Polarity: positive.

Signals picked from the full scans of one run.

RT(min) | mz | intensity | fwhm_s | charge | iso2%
7.81 | 387.182 | 1.6e4 | 3 | 1 | 37
7.81 | 369.209 | 5.0e3 | 2 | - | -
7.82 | 441.252 | 1.6e4 | 3 | 1 | -
7.82 | 362.235 | 4.6e3 | 7 | - | -
7.83 | 247.244 | 2.6e4 | 3 | 1 | -
7.83 | 518.360 | 1.5e4 | 3 | - | -
7.83 | 395.351 | 1.1e4 | 4 | 1 | -
7.83 | 538.359 | 1.0e4 | 2 | - | -
7.83 | 536.607 | 6.6e3 | 2 | - | -
7.83 | 376.774 | 4.4e3 | 3 | - | -
7.83 | 580.335 | 2.2e4 | 4 | - | -
7.83 | 822.465 | 6.7e3 | 3 | 1 | -
7.84 | 515.310 | 7.7e3 | 4 | - | -
7.84 | 229.142 | 6.8e3 | 3 | - | -
7.84 | 713.442 | 5.9e3 | 25 | 1 | -
7.84 | 701.495 | 4.4e3 | 2 | - | -
7.84 | 701.501 | 4.5e3 | 2 | - | -
7.85 | 271.242 | 1.1e4 | 3 | - | -
7.85 | 494.317 | 9.7e3 | 28 | - | -
7.85 | 541.329 | 5.1e3 | 3 | 1 | -
7.85 | 367.188 | 5.0e3 | 3 | - | -
7.85 | 329.231 | 5.0e3 | 3 | 1 | -
7.85 | 808.580 | 3.4e4 | 3 | 1 | -
7.85 | 810.594 | 3.2e4 | 3 | 1 | 11
7.85 | 345.210 | 2.1e4 | 3 | - | -
7.85 | 419.215 | 1.6e4 | 3 | 1 | -
7.85 | 366.187 | 9.8e3 | 4 | - | -
7.85 | 835.664 | 9.0e3 | 3 | 1 | 23
7.85 | 726.506 | 8.9e3 | 3 | - | -
7.85 | 776.519 | 8.9e3 | 3 | 1 | -
7.85 | 725.555 | 8.6e3 | 3 | - | -
7.85 | 290.254 | 7.3e3 | 3 | - | -
7.85 | 679.465 | 6.3e3 | 3 | 1 | -
7.85 | 691.420 | 5.5e3 | 3 | - | -
7.85 | 367.180 | 5.0e3 | 2 | - | -
7.85 | 329.236 | 4.7e3 | 3 | - | -
7.85 | 727.565 | 4.6e3 | 3 | - | -
7.85 | 759.409 | 4.2e3 | 3 | 1 | 46
7.86 | 427.304 | 7.2e3 | 63 | - | -
7.86 | 487.202 | 6.7e3 | 3 | 1 | -
7.86 | 852.553 | 6.2e3 | 3 | 1 | 83
7.86 | 626.394 | 6.0e3 | 26 | 1 | -
7.86 | 850.554 | 5.6e3 | 3 | 1 | -
7.86 | 768.574 | 5.6e3 | 3 | - | -
7.87 | 371.102 | 1.1e4 | 3 | 1 | 25
7.87 | 355.069 | 9.6e3 | 3 | 1 | -
7.87 | 382.331 | 6.2e3 | 3 | - | -
7.88 | 559.130 | 1.5e4 | 3 | 1 | 36
7.88 | 165.990 | 1.2e4 | 90 | - | -
7.88 | 406.264 | 7.8e3 | 24 | - | -
7.88 | 199.188 | 9.8e3 | 90 | - | -
7.88 | 100.957 | 7.1e3 | 25 | - | -
7.89 | 334.309 | 5.5e3 | 5 | - | -
7.90 | 98.961 | 1.9e4 | 23 | - | -
7.90 | 91.505 | 1.8e4 | 23 | - | -
7.90 | 167.988 | 4.9e3 | 23 | - | -
7.91 | 236.073 | 6.0e3 | 8 | - | -
7.91 | 460.270 | 4.6e3 | 12 | - | -
7.91 | 69.994 | 4.3e3 | 23 | - | -
7.91 | 471.334 | 4.5e3 | 3 | - | -
7.92 | 140.996 | 1.5e4 | 32 | - | -
7.93 | 665.465 | 8.6e3 | 78 | - | -
7.93 | 99.513 | 1.4e4 | 23 | - | -
7.93 | 100.510 | 6.1e3 | 23 | - | -
7.94 | 577.413 | 1.6e4 | 49 | - | -
7.94 | 428.334 | 1.0e4 | 8 | - | -
7.94 | 284.910 | 4.4e3 | 39 | - | -
7.94 | 184.986 | 1.7e4 | 23 | - | -
7.94 | 236.070 | 6.0e3 | 3 | - | -
7.94 | 328.321 | 4.8e3 | 3 | - | -
7.95 | 150.104 | 4.6e3 | 5 | - | -
7.95 | 111.020 | 5.2e3 | 26 | - | -
7.96 | 143.959 | 9.6e3 | 24 | - | -
7.96 | 229.139 | 8.6e3 | 10 | - | -
7.96 | 166.104 | 6.7e3 | 25 | - | -
7.96 | 472.366 | 8.6e3 | 3 | - | -
7.96 | 562.385 | 6.2e3 | 3 | - | -
7.97 | 667.555 | 6.6e3 | 4 | 1 | -
7.97 | 186.981 | 6.5e3 | 24 | - | -
7.98 | 494.589 | 1.0e4 | 2 | - | -
7.98 | 604.435 | 7.7e3 | 8 | 1 | -
7.98 | 145.954 | 4.4e3 | 24 | - | -
7.98 | 538.330 | 3.3e4 | 4 | 1 | -
7.98 | 322.345 | 4.7e3 | 3 | - | -
7.99 | 473.301 | 5.7e3 | 4 | 1 | -
7.99 | 307.263 | 1.3e4 | 3 | 1 | -
7.99 | 363.180 | 1.0e4 | 2 | - | -
7.99 | 351.227 | 8.3e3 | 3 | - | -
7.99 | 713.438 | 4.6e3 | 2 | - | -
8.00 | 236.073 | 5.8e3 | 3 | - | -
8.01 | 125.986 | 3.1e4 | 1 | - | -
8.01 | 256.264 | 1.1e4 | 2 | - | -
8.01 | 280.099 | 1.0e4 | 3 | - | -
8.01 | 366.377 | 8.1e3 | 2 | - | -
8.01 | 387.198 | 1.1e4 | 3 | 1 | -
8.01 | 371.226 | 8.0e3 | 3 | 1 | -
8.01 | 354.286 | 7.3e3 | 9 | - | -
8.01 | 315.268 | 6.1e3 | 2 | - | -
8.01 | 499.315 | 4.9e3 | 3 | - | -
8.02 | 564.340 | 2.5e4 | 4 | 1 | -
